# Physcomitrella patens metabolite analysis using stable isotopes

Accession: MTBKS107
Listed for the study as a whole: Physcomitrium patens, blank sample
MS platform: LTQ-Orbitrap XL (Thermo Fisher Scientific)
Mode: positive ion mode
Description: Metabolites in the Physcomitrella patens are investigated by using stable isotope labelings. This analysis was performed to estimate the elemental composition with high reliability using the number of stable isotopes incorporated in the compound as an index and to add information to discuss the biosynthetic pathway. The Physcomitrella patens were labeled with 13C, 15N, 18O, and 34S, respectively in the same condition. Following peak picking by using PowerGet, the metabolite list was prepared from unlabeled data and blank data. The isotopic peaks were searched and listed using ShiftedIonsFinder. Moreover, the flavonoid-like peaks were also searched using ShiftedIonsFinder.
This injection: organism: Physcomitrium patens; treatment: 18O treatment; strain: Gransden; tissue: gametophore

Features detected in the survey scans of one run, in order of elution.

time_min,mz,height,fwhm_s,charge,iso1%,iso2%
0.38,158.961,2.6e5,33,-,-,-
0.38,199.988,1.3e5,33,-,-,-
0.51,158.003,3.4e5,33,-,-,-
0.51,195.088,1.3e5,33,-,-,-
0.55,182.985,2.0e5,23,-,-,-
0.89,158.003,3.4e5,36,-,-,-
1.06,171.149,1.7e5,41,-,-,-
1.06,195.088,1.4e5,41,-,-,-
1.10,158.961,2.7e5,56,-,-,-
1.10,186.956,2.3e5,28,-,-,-
1.36,158.003,2.8e5,18,-,-,-
1.40,171.149,1.7e5,20,-,-,-
1.74,186.956,1.9e5,31,-,-,-
1.78,158.003,2.7e5,18,-,-,-
1.78,171.149,1.6e5,10,-,-,-
1.95,158.961,1.6e5,33,-,-,-
2.29,158.003,2.3e5,8,-,-,-
2.38,158.003,2.4e5,36,-,-,-
2.63,182.985,1.8e5,67,-,-,-
2.63,186.956,1.6e5,49,-,-,-
3.10,182.985,1.5e5,18,-,-,-
3.23,141.959,1.2e5,46,-,-,-
3.61,158.003,1.4e5,36,-,-,-
3.70,141.959,1.2e5,31,1,4,-
3.83,195.088,1.5e5,95,-,-,-
3.83,171.149,1.3e5,51,-,-,-
4.04,232.980,1.3e5,189,-,-,-
4.71,157.015,4.1e5,19,1,11,-
4.71,170.047,3.0e5,6,-,-,-
4.71,283.026,2.7e5,6,-,-,-
4.71,174.025,2.1e5,21,1,11,19
4.71,170.041,2.1e5,21,-,-,-
4.71,146.030,2.1e5,6,-,-,-
4.71,192.062,1.7e5,17,-,-,-
4.73,423.955,4.1e5,16,-,-,-
4.73,268.948,2.2e5,16,-,-,-
4.73,382.928,1.9e5,14,1,40,49
4.73,307.957,1.2e5,21,-,-,-
4.73,286.959,1.2e5,16,-,-,-
4.76,309.975,3.3e5,17,-,-,-
4.76,425.952,2.4e5,14,1,35,23
4.76,424.956,2.4e5,12,-,-,-
4.76,337.969,2.3e5,16,1,23,38
4.76,123.040,2.0e5,21,1,17,18
4.76,311.972,1.7e5,14,1,22,13
4.76,202.971,1.6e5,17,1,14,-
4.76,410.923,1.4e5,14,1,39,54
4.76,182.962,1.3e5,16,-,-,-
4.78,132.998,7.7e5,16,-,-,-
4.78,200.973,6.0e5,17,-,-,-
4.78,267.929,5.5e5,23,-,-,-
4.78,218.984,4.3e5,17,1,23,31
4.78,114.988,3.9e5,21,1,16,16
4.78,308.955,3.8e5,21,1,15,12
4.78,281.944,3.4e5,23,-,-,-
4.78,187.082,2.2e5,21,1,13,-
4.78,240.917,2.1e5,23,1,14,60
4.78,283.941,1.9e5,23,1,31,61
4.78,310.975,1.6e5,14,-,-,-
4.78,170.066,1.5e5,19,-,-,-
4.78,201.974,1.5e5,16,-,-,-
4.81,153.948,4.7e5,12,-,-,-
4.81,105.003,3.6e5,21,1,15,21
4.81,151.038,2.2e5,18,-,-,-
4.81,151.031,1.7e5,19,-,-,-
4.84,192.976,7.3e5,14,-,-,-
4.84,187.056,2.4e5,16,-,-,-
4.84,151.041,1.4e5,16,-,-,-
4.84,151.029,1.4e5,14,-,-,-
4.84,125.986,1.4e5,23,-,-,-
4.84,349.919,1.3e5,19,-,-,-
4.84,149.597,1.2e5,26,-,-,-
4.87,244.166,4.5e5,26,1,17,-
4.89,151.039,1.5e5,25,-,-,-
4.95,153.948,6.7e5,9,1,3,4
4.98,126.937,1.8e5,23,-,-,-
5.01,128.019,8.0e5,9,-,-,-
5.01,194.975,7.1e5,28,1,5,-
5.01,112.006,3.3e5,7,-,-,-
5.01,141.959,1.7e5,12,-,-,-
5.01,152.951,1.6e5,28,-,-,-
5.01,212.176,1.6e5,10,1,12,-
5.01,128.934,1.2e5,19,1,14,73
5.04,208.990,1.8e5,14,-,-,-
5.04,167.963,1.7e5,21,-,-,-
5.07,182.985,1.8e5,25,-,-,-
5.09,141.959,1.7e5,12,-,-,-
5.16,133.097,5.5e5,10,1,6,1
5.16,130.086,2.6e5,12,-,-,-
5.16,148.116,1.7e5,10,1,13,-
5.19,960.341,1.6e5,8,1,35,-
5.23,164.074,7.1e5,13,1,6,4
5.29,174.886,8.4e5,5,-,-,-
5.29,386.722,7.4e5,5,-,-,-
5.29,196.868,3.7e5,5,-,-,-
5.32,214.840,6.2e5,7,-,-,-
5.32,470.683,6.1e5,7,-,-,-
5.32,554.644,5.1e5,7,-,-,-
5.32,382.763,4.4e5,8,-,-,-
5.32,298.802,4.4e5,7,-,-,-
5.32,556.642,2.9e5,7,-,-,-
5.32,280.830,2.8e5,7,-,-,-
5.32,638.606,2.8e5,7,-,-,-
5.32,364.791,2.7e5,8,-,-,-
5.32,472.681,2.6e5,7,-,-,-
5.32,722.567,2.5e5,7,-,-,-
5.32,724.565,2.0e5,7,-,-,-
5.32,640.603,1.8e5,7,-,-,-
5.32,806.529,1.8e5,7,-,-,-
5.32,808.526,1.6e5,7,-,-,-
5.32,622.632,1.4e5,7,-,-,-
5.35,464.727,7.5e5,8,-,-,-
5.35,548.688,6.9e5,8,1,9,50
5.35,632.649,4.8e5,8,-,-,-
5.35,716.611,4.1e5,8,-,-,-
5.35,466.725,3.3e5,8,-,-,-
5.35,718.609,3.0e5,8,-,-,-
5.35,202.030,2.9e5,22,-,-,-
5.35,634.647,2.8e5,8,-,-,-
5.35,448.753,2.3e5,8,-,-,-
5.35,532.714,1.9e5,10,-,-,-
5.35,616.675,1.8e5,10,-,-,-
5.35,700.637,1.5e5,8,-,-,-
5.37,800.572,3.3e5,8,-,-,-
5.37,884.534,2.4e5,7,-,-,-
5.37,886.532,2.4e5,7,-,-,-
5.37,802.570,2.3e5,8,-,-,-
5.37,970.497,2.1e5,12,-,-,-
5.37,784.601,1.5e5,12,-,-,-
5.40,528.756,3.0e5,8,-,-,-
5.40,276.871,1.8e5,12,-,-,-
5.40,1032.525,1.4e5,7,-,-,-
5.43,878.577,7.5e5,8,1,30,85
5.43,358.835,7.1e5,10,-,-,-
5.43,526.758,6.9e5,8,-,-,-
5.43,442.796,6.3e5,10,-,-,-
5.43,190.912,5.3e5,13,-,-,-
5.43,962.539,5.1e5,8,1,30,90
5.43,610.719,4.8e5,8,-,-,-
5.43,342.106,4.6e5,8,-,-,-
5.43,694.680,4.4e5,8,-,-,-
5.43,778.642,4.1e5,8,-,-,-
5.43,304.150,3.9e5,8,-,-,-
5.43,336.949,3.6e5,7,-,-,-
5.43,546.728,3.4e5,8,-,-,-
5.43,862.603,3.1e5,8,-,-,-
5.43,780.640,2.8e5,8,-,-,-
5.43,501.980,2.8e5,8,-,-,-
5.43,707.858,2.7e5,7,-,-,-
5.43,864.601,2.7e5,8,-,-,-
5.43,1048.499,2.7e5,8,-,-,-
5.43,946.565,2.6e5,8,-,-,-
5.43,444.794,2.5e5,8,-,-,-
5.43,753.634,2.5e5,7,-,-,-
5.43,612.717,2.4e5,8,-,-,-
5.43,1046.500,2.4e5,8,-,-,-
5.43,462.766,2.4e5,14,-,-,-
5.43,294.844,2.3e5,10,-,-,-
5.43,798.611,2.3e5,8,-,-,-
5.43,696.678,2.2e5,8,-,-,-
5.43,714.650,2.2e5,8,-,-,-
5.43,630.689,2.1e5,8,-,-,-
5.43,948.563,2.0e5,8,-,-,-
5.43,882.572,1.9e5,8,-,-,-
5.43,791.820,1.8e5,7,-,-,-
5.43,410.986,1.8e5,7,-,-,-
5.43,106.951,1.7e5,17,-,-,-
5.43,360.833,1.6e5,10,-,-,-
5.43,752.635,1.6e5,8,-,-,-
5.43,838.595,1.5e5,7,-,-,-
5.43,966.534,1.5e5,8,-,-,-
5.43,745.647,1.5e5,7,-,-,-
5.43,539.935,1.4e5,7,-,-,-
5.43,420.910,1.4e5,7,-,-,-
5.43,787.628,1.3e5,7,-,-,-
5.46,418.018,4.4e5,8,-,-,-
5.46,380.062,4.2e5,8,-,-,-
5.46,669.902,2.8e5,7,-,-,-
5.46,168.930,2.1e5,21,-,-,-
5.46,585.941,1.6e5,7,-,-,-
5.46,378.805,1.3e5,8,-,-,-
5.49,716.620,7.9e5,5,-,-,-
5.49,634.657,4.8e5,8,-,-,-
5.49,800.582,4.7e5,5,-,-,-
5.49,718.618,4.3e5,8,-,-,-
5.49,802.580,3.9e5,7,-,-,-
5.49,884.544,2.9e5,7,-,-,-
5.49,968.502,2.4e5,5,-,-,-
5.49,532.724,2.3e5,8,-,-,-
5.49,886.541,2.3e5,7,-,-,-
5.49,700.646,2.0e5,5,-,-,-
5.49,720.606,1.4e5,12,-,-,-
5.49,804.569,1.2e5,12,-,-,-
5.51,466.734,6.5e5,8,-,-,-
5.51,722.586,6.2e5,7,-,-,-
5.51,684.630,5.7e5,7,-,-,-
5.51,550.695,5.0e5,8,-,-,-
5.51,724.584,4.3e5,7,-,-,-
5.51,416.772,3.1e5,7,-,-,-
5.51,640.622,3.1e5,7,-,-,-
